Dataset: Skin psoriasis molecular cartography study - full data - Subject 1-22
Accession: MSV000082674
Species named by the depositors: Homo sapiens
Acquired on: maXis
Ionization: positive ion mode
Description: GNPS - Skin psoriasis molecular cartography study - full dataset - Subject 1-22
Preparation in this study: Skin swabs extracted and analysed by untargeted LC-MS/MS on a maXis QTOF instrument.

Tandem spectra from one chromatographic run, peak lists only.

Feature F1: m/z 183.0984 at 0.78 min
90.9486 (1), 91.0503 (1), 95.0509 (1), 103.0556 (1), 104.0292 (1), 112.1104 (1), 115.9610 (1), 115.9827 (1), 119.0521 (2), 120.0780 (1), 123.0419 (7), 123.0824 (1), 125.0676 (1), 129.0450 (1), 135.9538 (1), 136.0750 (12), 141.9617 (1), 145.9337 (1), 146.9933 (1), 147.0444 (3), 159.0342 (1), 164.0638 (1), 165.0051 (3), 165.0549 (15), 165.0876 (1), 166.0601 (3), 167.0455 (1), 183.0993 (100)

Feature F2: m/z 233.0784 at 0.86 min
95.0580 (3), 101.0564 (2), 113.0354 (3), 114.0539 (3), 116.9600 (2), 117.0906 (3), 128.0310 (2), 128.9838 (3), 132.1012 (3), 137.0224 (3), 141.0885 (2), 166.0656 (3), 173.0791 (4), 173.1168 (2), 183.0276 (3), 187.0866 (3), 188.0807 (2), 188.1360 (2), 189.1176 (3), 197.0819 (4), 199.0987 (8), 203.9976 (2), 206.0336 (2), 208.9848 (2), 215.0184 (2), 215.1395 (4), 231.0796 (5), 233.0786 (100)

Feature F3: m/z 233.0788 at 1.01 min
86.0945 (4), 95.0488 (4), 99.0429 (10), 101.0667 (4), 111.0780 (3), 152.0196 (4), 153.1286 (3), 155.0758 (5), 155.1052 (4), 157.0784 (4), 169.0842 (5), 173.0804 (4), 175.0583 (4), 175.1105 (5), 179.0579 (6), 188.1289 (3), 190.9636 (3), 197.0816 (3), 197.1124 (5), 199.0719 (3), 199.0994 (4), 215.0872 (5), 215.1165 (6), 217.0915 (5), 217.1217 (5), 217.1465 (13), 231.1706 (3), 233.0806 (100)

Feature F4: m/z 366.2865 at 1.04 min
99.0801 (28), 115.0750 (12), 115.1082 (17), 117.0898 (11), 122.0806 (14), 135.1069 (16), 139.0523 (12), 157.1221 (52), 170.0690 (16), 175.1317 (10), 179.9730 (14), 183.1002 (37), 188.0687 (100), 188.0951 (9), 192.9983 (9), 205.0957 (89), 206.0966 (11), 209.1161 (10), 253.0821 (11), 287.0478 (14), 335.0306 (11), 348.0868 (13), 349.1394 (32), 349.2571 (93), 349.2936 (11), 350.2581 (21), 351.2419 (17), 364.1812 (12)

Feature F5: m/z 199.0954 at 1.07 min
109.0648 (16), 123.0822 (16), 125.0600 (14), 125.0965 (14), 125.9598 (18), 141.0494 (10), 146.9959 (11), 147.0732 (12), 153.0914 (22), 155.0992 (16), 157.1313 (15), 159.0656 (16), 159.9733 (8), 163.0020 (11), 163.0750 (17), 163.1554 (13), 164.1039 (13), 165.1292 (14), 173.0805 (11), 177.9505 (12), 181.0845 (13), 182.0207 (7), 183.0944 (18), 183.1370 (8), 191.0807 (18), 193.0429 (11), 199.0945 (100)

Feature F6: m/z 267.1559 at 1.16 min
97.0646 (6), 101.0560 (6), 115.0779 (4), 117.0908 (12), 128.0846 (5), 136.0708 (4), 147.0515 (5), 153.0536 (4), 161.0927 (8), 165.0909 (4), 168.1105 (4), 171.0552 (4), 171.0806 (12), 176.0814 (5), 189.1348 (4), 209.1155 (11), 215.0361 (4), 220.9256 (4), 230.1237 (4), 249.1295 (4), 249.1756 (5), 250.1517 (6), 251.0977 (6), 251.1831 (23), 252.1894 (12), 265.1201 (7), 265.1475 (4), 267.1558 (100)

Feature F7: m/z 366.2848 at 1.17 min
97.0640 (11), 99.0803 (14), 101.0505 (12), 115.0769 (10), 117.0878 (18), 132.0789 (8), 143.1062 (10), 157.1236 (49), 158.1264 (9), 167.1088 (9), 170.0623 (10), 173.1508 (8), 175.1380 (11), 176.1472 (9), 183.0969 (15), 188.0715 (100), 189.0971 (15), 191.1331 (8), 205.0958 (61), 206.0982 (18), 206.1317 (11), 223.0914 (12), 251.1311 (14), 281.1414 (10), 295.1167 (12), 311.0371 (9), 349.2559 (91), 351.2933 (10)

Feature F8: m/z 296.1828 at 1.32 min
86.0919 (4), 101.0714 (4), 102.9484 (4), 114.0903 (9), 120.0829 (10), 149.0616 (4), 160.0585 (5), 166.0857 (24), 181.0801 (3), 183.0987 (100), 184.1015 (10), 185.0814 (5), 185.1102 (5), 191.0159 (5), 205.0576 (5), 214.0972 (4), 215.0953 (4), 232.0972 (4), 235.1060 (5), 242.1066 (6), 254.8488 (5), 257.1683 (4), 262.1482 (3), 277.0852 (4), 278.1049 (7), 278.1331 (4), 279.2002 (4), 288.1518 (4)

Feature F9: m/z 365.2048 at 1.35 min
99.0517 (5), 99.0783 (15), 101.0975 (5), 115.0750 (7), 140.0712 (5), 144.0834 (4), 146.0615 (7), 157.1233 (16), 159.0902 (4), 167.0693 (9), 170.0583 (15), 175.1318 (11), 181.0815 (7), 183.0975 (12), 188.0701 (100), 189.0730 (4), 203.0472 (4), 203.1125 (4), 205.0967 (87), 206.0992 (5), 207.1066 (4), 221.0287 (4), 221.1020 (4), 300.2671 (4), 303.1371 (4), 349.2615 (14), 350.2598 (7), 363.1712 (7)

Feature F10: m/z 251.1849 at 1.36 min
115.0716 (13), 117.0893 (68), 121.0661 (12), 129.0650 (13), 135.0657 (14), 139.0661 (15), 143.0725 (12), 147.1160 (16), 151.0936 (12), 166.0845 (24), 173.1420 (15), 175.1087 (12), 180.0878 (12), 187.1071 (14), 196.9228 (15), 203.9995 (12), 207.1182 (18), 215.1116 (12), 217.0851 (13), 223.0548 (16), 232.0781 (13), 233.1729 (34), 233.2365 (12), 235.1050 (23), 235.1370 (15), 236.1079 (20), 243.1126 (15), 251.1881 (100)

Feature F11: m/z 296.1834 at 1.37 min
86.0945 (4), 87.0428 (3), 101.0655 (7), 114.0902 (5), 120.0851 (5), 121.0368 (4), 130.0513 (6), 130.0736 (3), 143.0745 (4), 143.0968 (4), 149.0540 (4), 160.0855 (4), 166.0845 (20), 179.1169 (4), 181.0862 (5), 182.0954 (5), 183.0999 (100), 184.1044 (8), 195.0981 (3), 209.1026 (6), 223.1715 (4), 231.1167 (4), 277.1120 (3), 277.1709 (3), 279.0364 (4), 279.1521 (4), 279.2267 (4), 296.1834 (8)

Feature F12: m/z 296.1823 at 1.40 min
86.0920 (3), 87.0995 (3), 97.0649 (3), 117.0868 (3), 120.0792 (12), 121.0798 (7), 136.0712 (3), 143.1025 (4), 157.1179 (3), 163.1128 (3), 165.0886 (4), 166.0887 (19), 179.0260 (3), 182.0823 (3), 183.0999 (100), 184.1058 (7), 185.2046 (3), 211.1705 (3), 228.9794 (3), 232.0972 (5), 239.1499 (3), 251.2045 (3), 271.0667 (3), 278.1101 (4), 279.1444 (6), 279.2381 (3), 280.1898 (3), 294.1470 (3)

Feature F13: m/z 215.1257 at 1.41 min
100.0816 (4), 101.0566 (6), 106.0381 (6), 107.0812 (6), 109.0646 (5), 110.0505 (6), 115.0852 (4), 116.0724 (7), 125.0932 (4), 127.0705 (6), 128.0757 (6), 138.0925 (6), 139.0729 (11), 144.1047 (5), 157.0854 (5), 164.0415 (6), 170.0607 (6), 170.1507 (5), 179.1050 (9), 181.0829 (10), 189.1106 (6), 197.1603 (7), 199.0961 (4), 206.0250 (7), 215.1241 (100)

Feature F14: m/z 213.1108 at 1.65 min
99.0440 (12), 106.0399 (13), 135.0419 (17), 141.0899 (11), 149.0588 (9), 149.0894 (11), 150.0645 (58), 151.0716 (23), 152.1065 (6), 152.1467 (10), 153.0875 (13), 154.0919 (11), 159.0838 (14), 166.0842 (12), 167.0735 (13), 167.1092 (8), 169.0907 (14), 170.1164 (24), 171.0875 (14), 179.0901 (10), 185.1145 (6), 195.0655 (12), 195.1029 (44), 196.0172 (11), 197.0133 (17), 213.1093 (100)

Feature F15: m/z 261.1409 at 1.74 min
90.0542 (62), 94.0655 (49), 95.0574 (49), 123.0837 (49), 130.0503 (55), 141.0883 (54), 143.1061 (49), 146.0596 (56), 149.0969 (49), 161.1361 (53), 169.0871 (87), 178.1298 (58), 183.0977 (78), 187.0852 (52), 188.0679 (86), 199.0273 (74), 199.0473 (69), 199.1288 (48), 207.0956 (52), 209.1547 (81), 225.1147 (100), 227.1257 (57), 227.1657 (59), 243.1579 (82), 245.0703 (66), 245.1062 (97), 245.1361 (64), 246.1052 (48)

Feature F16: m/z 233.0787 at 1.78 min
101.0592 (4), 109.0994 (3), 120.0808 (2), 125.0983 (3), 139.0796 (4), 165.0897 (2), 171.1273 (2), 172.1094 (2), 173.0864 (5), 173.1139 (3), 179.1059 (2), 181.0927 (3), 184.0322 (2), 189.0669 (3), 194.0317 (2), 197.1183 (8), 198.1323 (2), 199.0954 (4), 214.0686 (2), 214.9241 (3), 215.0960 (3), 215.1334 (3), 217.1103 (12), 217.1411 (10), 219.1532 (3), 220.0402 (3), 231.1975 (2), 233.0784 (100)

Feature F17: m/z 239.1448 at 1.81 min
90.0650 (12), 105.0469 (21), 105.0710 (11), 109.0672 (11), 113.0581 (12), 133.0849 (34), 135.0426 (13), 136.1169 (20), 139.1097 (16), 141.0937 (16), 161.1309 (15), 163.0735 (100), 163.1031 (12), 164.0729 (14), 175.0392 (20), 179.0702 (14), 179.1208 (35), 180.1086 (11), 195.0919 (21), 195.1246 (22), 203.0539 (14), 203.1024 (12), 205.0852 (14), 221.1206 (18), 223.0562 (12), 223.1157 (17), 223.1364 (21), 226.0704 (18)

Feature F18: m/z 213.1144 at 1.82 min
86.0941 (13), 97.0661 (10), 121.0650 (21), 135.0812 (8), 149.0589 (71), 150.0616 (38), 150.0897 (19), 152.1067 (16), 153.0857 (19), 162.1015 (15), 163.0684 (15), 167.1042 (39), 169.0760 (7), 170.1201 (69), 177.0920 (21), 178.1017 (17), 183.0242 (17), 194.9375 (17), 194.9900 (12), 195.0986 (55), 196.1207 (17), 197.0870 (28), 197.1295 (24), 199.0012 (13), 211.0960 (14), 213.1149 (100)

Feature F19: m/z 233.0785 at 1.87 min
97.0662 (4), 109.0631 (3), 128.0699 (3), 135.0776 (4), 139.0761 (6), 146.0560 (3), 153.0868 (3), 157.1334 (4), 159.0755 (3), 160.0559 (3), 170.0922 (5), 173.0806 (8), 174.9795 (4), 179.1053 (4), 182.0884 (4), 189.0413 (3), 192.0429 (3), 192.0656 (3), 197.1153 (4), 199.0957 (11), 199.1355 (7), 201.1166 (3), 213.9613 (4), 215.0909 (5), 217.1086 (24), 217.1458 (4), 218.1557 (4), 233.0769 (100)

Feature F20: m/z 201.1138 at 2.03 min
83.0811 (14), 97.0647 (14), 99.0422 (38), 123.0794 (12), 124.1258 (13), 137.0990 (10), 140.1069 (16), 143.0691 (10), 143.1246 (11), 150.0321 (13), 154.1167 (12), 155.1038 (9), 156.1381 (62), 158.1158 (19), 164.1138 (10), 165.0961 (14), 170.0746 (14), 177.0663 (16), 177.9480 (9), 177.9782 (10), 179.0038 (15), 182.0925 (10), 183.0215 (11), 183.0750 (12), 183.1010 (100), 185.0803 (14), 199.1334 (11), 201.1131 (22)

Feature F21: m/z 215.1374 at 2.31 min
95.0845 (4), 97.0976 (1), 98.0558 (1), 110.0691 (1), 137.0944 (1), 151.0742 (1), 153.0937 (1), 154.1210 (2), 155.0721 (2), 155.1076 (19), 156.1120 (3), 168.0743 (3), 169.0974 (1), 170.0839 (1), 170.1162 (1), 173.0828 (2), 179.1085 (2), 181.0844 (1), 181.1005 (1), 181.1174 (2), 196.1061 (4), 196.1387 (1), 197.1182 (5), 198.1497 (4), 199.1145 (1), 199.1334 (2), 206.1190 (1), 215.1384 (100)

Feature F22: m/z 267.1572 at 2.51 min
99.0448 (4), 117.0887 (5), 121.1030 (3), 127.0757 (4), 145.1005 (3), 149.0712 (3), 174.0993 (4), 185.1157 (5), 190.1261 (3), 191.1125 (4), 193.0868 (4), 216.0547 (3), 220.0906 (3), 231.1207 (11), 231.1753 (3), 237.0615 (4), 249.1100 (16), 249.1537 (3), 250.1166 (6), 250.1510 (3), 250.1924 (4), 251.1136 (3), 251.1353 (4), 251.1920 (6), 259.0307 (3), 265.1087 (3), 265.1419 (3), 267.1564 (100)

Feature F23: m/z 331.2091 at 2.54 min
86.0945 (5), 105.0322 (4), 118.0863 (9), 137.0605 (4), 149.0602 (100), 150.0648 (14), 151.0396 (4), 159.0747 (30), 160.0621 (4), 160.0798 (5), 173.0589 (6), 173.1299 (4), 174.0678 (4), 176.1017 (31), 177.1016 (4), 183.1190 (5), 185.1638 (4), 205.0721 (4), 241.0803 (4), 249.1359 (4), 296.1562 (4), 314.2063 (6), 315.1306 (5), 315.1915 (5), 323.0869 (4), 329.1648 (5), 329.2117 (4), 331.2111 (79)

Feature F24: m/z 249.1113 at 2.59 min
85.0277 (13), 89.0232 (12), 97.0658 (10), 99.0445 (19), 115.0377 (11), 141.0545 (14), 147.0056 (12), 149.0585 (11), 159.0725 (12), 165.0717 (22), 171.1186 (14), 172.0505 (11), 185.0736 (15), 190.0916 (12), 191.1054 (26), 193.0639 (28), 193.1217 (11), 213.1103 (11), 213.1307 (11), 215.1303 (29), 216.0803 (11), 218.1355 (12), 227.0785 (12), 229.1019 (12), 230.1701 (12), 231.1281 (21), 247.1354 (20), 249.1148 (100)

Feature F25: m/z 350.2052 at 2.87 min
97.0635 (40), 99.0465 (38), 99.0826 (44), 107.0828 (73), 139.0736 (34), 149.0937 (44), 151.0971 (41), 157.1380 (61), 166.0862 (75), 172.1352 (39), 185.1270 (97), 198.1182 (46), 202.1137 (57), 207.0610 (50), 209.1188 (46), 214.0831 (36), 234.1260 (53), 258.2434 (34), 265.1480 (45), 289.1401 (41), 291.1593 (54), 295.1879 (52), 313.1589 (60), 314.1582 (37), 331.1542 (47), 332.2291 (35), 348.2119 (39), 350.2104 (100)

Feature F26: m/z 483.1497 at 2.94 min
159.1113 (2), 181.0497 (100), 181.0822 (2), 182.0518 (13), 199.0589 (6), 203.0720 (3), 231.0643 (9), 265.1404 (7), 267.1565 (12), 283.0798 (4), 325.0943 (4), 343.1026 (10), 481.2107 (2), 481.2557 (4)

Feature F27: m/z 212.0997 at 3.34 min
105.0331 (34), 106.0375 (2), 149.0595 (100), 150.0627 (13)

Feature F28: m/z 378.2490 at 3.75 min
93.0685 (11), 101.0609 (11), 107.0485 (24), 109.0637 (13), 111.0793 (10), 125.0948 (13), 133.0659 (15), 147.0813 (25), 149.0574 (10), 151.1118 (11), 153.0885 (11), 173.0591 (22), 175.1149 (14), 189.1218 (11), 211.1148 (11), 223.0927 (12), 227.1249 (12), 239.1448 (11), 319.1720 (20), 325.1585 (12), 341.2010 (11), 341.2365 (10), 343.2125 (100), 349.1784 (19), 361.1781 (13), 361.2099 (14), 376.1764 (11), 378.2448 (18)

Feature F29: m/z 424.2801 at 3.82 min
93.0700 (6), 101.0585 (7), 107.0858 (5), 110.0701 (9), 111.0814 (4), 123.0795 (4), 133.0872 (4), 156.0775 (9), 157.0979 (4), 163.1086 (4), 167.1082 (7), 169.1239 (7), 199.1490 (5), 215.1629 (5), 217.1553 (4), 223.0941 (8), 248.1370 (5), 275.1340 (5), 287.1272 (4), 365.2112 (4), 378.2741 (10), 379.2718 (7), 406.2525 (4), 407.2407 (5), 407.2983 (4), 422.2259 (8), 422.2530 (10), 424.2802 (100)

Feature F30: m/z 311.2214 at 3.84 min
107.0868 (11), 121.1004 (12), 123.0813 (15), 127.0764 (12), 127.1112 (16), 135.1167 (9), 143.1092 (10), 147.1160 (11), 151.1142 (10), 155.1066 (14), 163.1143 (13), 165.1284 (23), 169.1201 (9), 189.1269 (21), 193.1584 (38), 207.1391 (14), 211.0781 (12), 211.1696 (99), 230.1612 (11), 235.1695 (10), 253.0801 (10), 275.2015 (33), 277.1814 (11), 293.2120 (100), 294.2124 (17), 295.1835 (10), 309.1745 (9), 311.2184 (67)

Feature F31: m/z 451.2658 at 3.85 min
133.0875 (6), 141.0905 (3), 156.0760 (3), 167.0660 (2), 167.1070 (4), 175.1055 (2), 177.1119 (2), 187.1160 (2), 193.1173 (3), 221.1270 (3), 227.1295 (5), 233.1165 (2), 237.1062 (3), 245.1375 (8), 251.1261 (3), 253.1449 (3), 335.1491 (2), 335.1877 (4), 351.2314 (3), 391.2185 (2), 395.2724 (2), 433.2241 (3), 433.2706 (3), 434.2619 (3), 435.2701 (7), 449.1584 (2), 449.2536 (25), 451.2654 (100)

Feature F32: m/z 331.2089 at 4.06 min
93.0706 (4), 95.0846 (5), 105.0347 (12), 121.1024 (5), 123.0425 (5), 123.0774 (5), 133.1003 (10), 137.0599 (5), 149.0585 (77), 149.0884 (9), 150.0642 (12), 155.1037 (6), 167.0715 (15), 167.1050 (6), 175.1124 (9), 183.1330 (7), 202.1478 (5), 209.1156 (17), 217.1608 (5), 233.1552 (18), 251.1647 (86), 252.1710 (9), 269.1610 (4), 277.1808 (7), 295.1929 (25), 297.1653 (5), 297.2265 (5), 331.2085 (100)

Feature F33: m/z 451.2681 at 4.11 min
93.0671 (3), 107.0834 (3), 110.0709 (8), 125.0965 (7), 143.1050 (3), 149.0948 (4), 156.0752 (18), 165.0886 (3), 191.1068 (3), 223.1292 (3), 251.1408 (3), 251.1615 (3), 261.1164 (3), 335.1809 (6), 336.1868 (4), 387.2248 (4), 393.2237 (4), 397.2304 (3), 406.3040 (29), 407.3094 (6), 408.3120 (3), 415.2464 (3), 417.2520 (4), 433.2515 (10), 434.2549 (5), 435.2731 (3), 449.2522 (26), 451.2663 (100)

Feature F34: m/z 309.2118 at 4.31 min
95.0477 (22), 99.0432 (100), 99.0775 (23), 117.0940 (24), 121.1005 (21), 125.0606 (24), 127.1113 (29), 145.1026 (26), 157.1224 (26), 163.1102 (22), 165.0938 (45), 167.1035 (32), 175.1325 (29), 177.1287 (20), 183.0968 (28), 211.1272 (20), 227.1642 (45), 251.1640 (28), 273.1487 (20), 273.1843 (33), 275.1717 (28), 275.1994 (54), 291.2135 (66), 292.1990 (31), 292.2156 (24), 293.1765 (34), 293.2111 (47), 307.1833 (33)

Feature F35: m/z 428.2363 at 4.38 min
109.0669 (13), 111.0789 (14), 125.0935 (11), 127.1099 (16), 143.0831 (11), 143.1070 (25), 155.1042 (18), 165.0935 (22), 175.1140 (10), 183.0978 (17), 209.1527 (14), 211.1326 (19), 227.1305 (11), 239.1274 (11), 245.1448 (15), 307.1150 (14), 367.2072 (15), 375.2124 (10), 377.2311 (24), 377.2659 (37), 393.2247 (39), 393.2652 (15), 395.2817 (31), 409.2238 (11), 411.2016 (13), 413.2508 (11), 426.2111 (24), 428.2329 (100)

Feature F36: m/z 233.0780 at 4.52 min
97.0649 (2), 99.0445 (4), 133.0603 (4), 139.0415 (5), 142.1316 (3), 151.0754 (4), 157.0925 (6), 157.9870 (4), 159.0572 (3), 161.1006 (4), 173.0849 (6), 175.1518 (5), 179.1452 (5), 181.1190 (5), 187.1080 (3), 189.0950 (4), 193.0875 (3), 197.1535 (2), 205.0377 (3), 215.1410 (6), 216.1932 (6), 216.8491 (2), 217.1075 (29), 217.1414 (26), 218.1122 (4), 225.0991 (4), 233.0782 (100)

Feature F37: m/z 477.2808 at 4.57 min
125.0952 (10), 143.1062 (15), 149.0921 (15), 153.0919 (11), 183.1009 (14), 193.0951 (9), 205.0849 (12), 215.1364 (9), 227.1318 (24), 227.1745 (9), 263.1266 (9), 265.1417 (10), 287.1430 (8), 305.1694 (8), 335.1835 (9), 439.2325 (10), 441.2471 (16), 443.2565 (13), 443.3154 (12), 457.2614 (9), 458.2493 (9), 459.2079 (13), 459.2624 (11), 459.2988 (11), 461.2549 (8), 461.3169 (15), 475.2638 (100), 477.2797 (87)

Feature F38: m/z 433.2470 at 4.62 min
109.1029 (13), 121.0414 (13), 139.1134 (20), 153.0890 (20), 155.0673 (17), 163.1116 (20), 165.1214 (12), 171.1007 (18), 189.1166 (52), 203.1313 (12), 227.1299 (96), 228.1283 (20), 245.1392 (76), 251.1638 (15), 259.1576 (17), 261.0686 (12), 319.1928 (17), 351.2190 (20), 371.2575 (18), 395.2347 (13), 396.2788 (22), 397.2216 (80), 398.2280 (16), 399.2505 (13), 413.2534 (20), 415.2315 (100), 416.2390 (28), 431.2581 (43)

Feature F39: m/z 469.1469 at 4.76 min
99.0464 (3), 123.0410 (2), 123.0821 (5), 125.0635 (3), 133.0849 (2), 139.0739 (2), 155.1061 (2), 159.1203 (2), 167.1028 (3), 185.0945 (2), 199.1143 (2), 206.1264 (2), 223.1630 (2), 227.1277 (4), 233.0789 (4), 233.1503 (2), 249.1509 (3), 250.1429 (2), 417.2598 (2), 433.2877 (2), 435.2819 (4), 451.2395 (3), 453.2776 (2), 466.2520 (2), 466.2827 (2), 467.2665 (9), 467.3253 (3), 469.1453 (100)

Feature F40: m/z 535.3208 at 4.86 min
143.1051 (7), 161.0577 (6), 184.0741 (9), 209.1521 (7), 235.1402 (6), 245.1345 (8), 277.1420 (7), 307.1496 (5), 335.1830 (13), 355.2109 (5), 370.2280 (5), 373.2190 (6), 393.2231 (17), 419.2373 (24), 433.2565 (5), 435.2204 (5), 477.2833 (22), 478.2974 (7), 501.3093 (9), 515.2856 (11), 516.3002 (5), 517.3165 (6), 518.3192 (8), 519.3231 (17), 532.3574 (6), 533.2672 (18), 533.3055 (55), 535.3237 (100)

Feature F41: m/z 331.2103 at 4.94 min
95.0814 (5), 113.0975 (6), 125.0943 (5), 133.0989 (8), 137.1338 (6), 139.1136 (4), 143.1075 (5), 149.0580 (75), 167.0738 (9), 171.1005 (4), 173.1144 (4), 174.1236 (3), 175.0935 (7), 189.1098 (16), 215.1252 (4), 223.0997 (3), 277.2145 (6), 279.1971 (5), 279.2306 (4), 283.0939 (3), 295.2307 (4), 297.2065 (9), 306.1989 (3), 311.2148 (3), 313.2020 (14), 314.2105 (3), 315.1845 (4), 331.2080 (100)

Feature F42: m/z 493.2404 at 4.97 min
143.1059 (7), 155.1081 (2), 157.1017 (2), 163.1136 (2), 167.1070 (2), 192.0777 (3), 195.1008 (3), 215.0642 (2), 227.1628 (2), 246.1394 (2), 249.1092 (6), 259.1691 (2), 265.1437 (3), 267.1595 (2), 305.1448 (3), 319.1908 (2), 320.2094 (2), 342.2135 (2), 353.1890 (2), 393.2172 (2), 395.2793 (3), 437.2916 (2), 443.2749 (2), 455.3492 (2), 457.2949 (3), 474.2625 (3), 491.2963 (13), 493.2395 (100)

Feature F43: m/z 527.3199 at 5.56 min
95.0851 (18), 125.0948 (18), 135.0805 (18), 137.0986 (17), 139.0779 (20), 143.1043 (37), 147.1157 (25), 175.1128 (25), 183.1085 (22), 189.1123 (21), 199.1462 (21), 215.1286 (20), 227.1272 (16), 227.1696 (19), 249.1836 (24), 293.2155 (18), 339.2149 (29), 385.2243 (49), 399.2402 (23), 471.3479 (27), 473.3648 (23), 491.3775 (24), 493.3135 (18), 509.3160 (29), 509.3782 (23), 510.3055 (26), 525.3168 (31), 527.3277 (100)

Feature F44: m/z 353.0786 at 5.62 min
98.0575 (8), 120.0721 (9), 121.0671 (9), 125.0951 (18), 133.1050 (11), 135.1309 (13), 207.1013 (9), 209.1166 (11), 212.1268 (11), 215.1491 (13), 218.1265 (9), 236.1704 (11), 240.1343 (9), 243.2429 (15), 261.2196 (16), 292.1179 (9), 293.2045 (8), 301.2094 (8), 306.1855 (8), 317.2470 (10), 335.2188 (18), 335.2720 (13), 336.2126 (8), 336.3148 (8), 337.1103 (11), 351.1779 (19), 351.2161 (50), 353.0806 (100)

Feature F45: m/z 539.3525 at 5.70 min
107.0837 (23), 109.1001 (25), 125.0976 (43), 133.0870 (18), 139.1114 (21), 143.1079 (59), 151.1110 (17), 191.1423 (17), 209.1549 (48), 227.1678 (24), 245.1440 (18), 279.1933 (18), 291.1975 (18), 337.1005 (100), 338.1054 (18), 353.2346 (17), 369.2295 (18), 399.2359 (19), 489.3507 (15), 504.3438 (19), 505.3529 (16), 506.3608 (15), 521.3466 (25), 522.3488 (16), 523.3672 (25), 537.2702 (17), 537.3378 (42), 539.3543 (28)

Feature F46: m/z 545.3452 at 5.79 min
125.0964 (9), 143.1054 (4), 169.1211 (5), 173.1365 (4), 227.1262 (4), 227.1640 (6), 261.1436 (5), 293.1695 (4), 295.2379 (5), 337.1047 (19), 338.1086 (4), 371.2434 (4), 385.2269 (4), 401.2426 (4), 413.2607 (6), 429.2611 (16), 489.3523 (4), 507.3231 (5), 511.3250 (5), 513.3172 (5), 515.3429 (4), 525.3241 (7), 526.3198 (4), 527.3513 (5), 529.3329 (5), 542.3406 (6), 543.3245 (25), 545.3434 (100)

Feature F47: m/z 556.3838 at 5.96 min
93.0686 (74), 95.0831 (41), 107.0855 (78), 109.1023 (40), 125.0940 (45), 135.0791 (37), 139.0734 (38), 143.0897 (35), 143.1047 (56), 145.0977 (38), 151.1122 (39), 159.1023 (42), 163.1140 (35), 173.0943 (38), 173.1344 (35), 193.1622 (38), 207.1363 (33), 227.1281 (48), 227.1621 (47), 245.1352 (100), 277.1815 (33), 313.2734 (34), 503.3363 (83), 505.3419 (36), 521.3463 (90), 553.3699 (44), 554.3852 (57), 556.3831 (49)

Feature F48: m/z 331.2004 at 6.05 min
83.0857 (4), 105.0334 (8), 107.0843 (6), 113.1371 (5), 122.1071 (8), 123.0765 (6), 131.0867 (6), 133.1025 (5), 142.0844 (4), 145.1202 (6), 149.0595 (100), 150.0632 (6), 171.0851 (4), 203.0870 (4), 221.1584 (4), 255.2317 (6), 268.2617 (6), 269.1896 (4), 271.2289 (4), 277.2163 (7), 279.2332 (4), 294.2051 (4), 295.2299 (5), 313.1830 (6), 313.2760 (6), 315.1198 (4), 315.2451 (4), 329.1924 (13)

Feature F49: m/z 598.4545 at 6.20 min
97.0640 (10), 99.0801 (10), 125.0980 (18), 127.0743 (11), 133.0996 (7), 155.1041 (8), 157.1245 (16), 175.1353 (7), 181.1226 (7), 189.1101 (7), 201.1621 (9), 215.1638 (11), 227.1254 (18), 242.2858 (8), 245.1402 (7), 397.2515 (7), 413.2516 (7), 423.2974 (7), 559.2825 (7), 565.3524 (7), 581.3617 (12), 581.4211 (25), 583.3523 (9), 595.3400 (16), 595.3928 (11), 596.3387 (11), 596.4062 (9), 598.4515 (100)

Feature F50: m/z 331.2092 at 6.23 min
85.0649 (3), 99.0483 (2), 105.0328 (9), 113.0636 (4), 119.0867 (9), 121.1049 (3), 122.1016 (2), 123.1184 (3), 125.0949 (4), 149.0587 (54), 149.1299 (3), 150.0627 (15), 160.1196 (3), 162.1421 (3), 188.1471 (2), 193.1596 (3), 219.1996 (2), 221.1899 (3), 229.1926 (4), 230.1204 (3), 259.2033 (3), 295.2271 (7), 311.3133 (6), 313.2823 (3), 329.1486 (4), 329.1972 (10), 329.2325 (3), 331.2105 (100)

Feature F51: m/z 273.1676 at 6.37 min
83.0839 (3), 93.0693 (3), 111.0418 (3), 111.0780 (3), 121.0985 (4), 122.1041 (3), 127.1080 (3), 129.0891 (6), 135.1197 (4), 145.0965 (3), 171.1725 (2), 175.1189 (3), 194.1612 (3), 217.2195 (4), 219.2175 (3), 226.2152 (3), 227.0620 (3), 228.1798 (3), 231.1523 (3), 235.2191 (4), 236.2066 (3), 237.1642 (3), 238.2212 (3), 254.2160 (3), 255.1631 (4), 255.2321 (6), 256.2112 (3), 273.1683 (100)
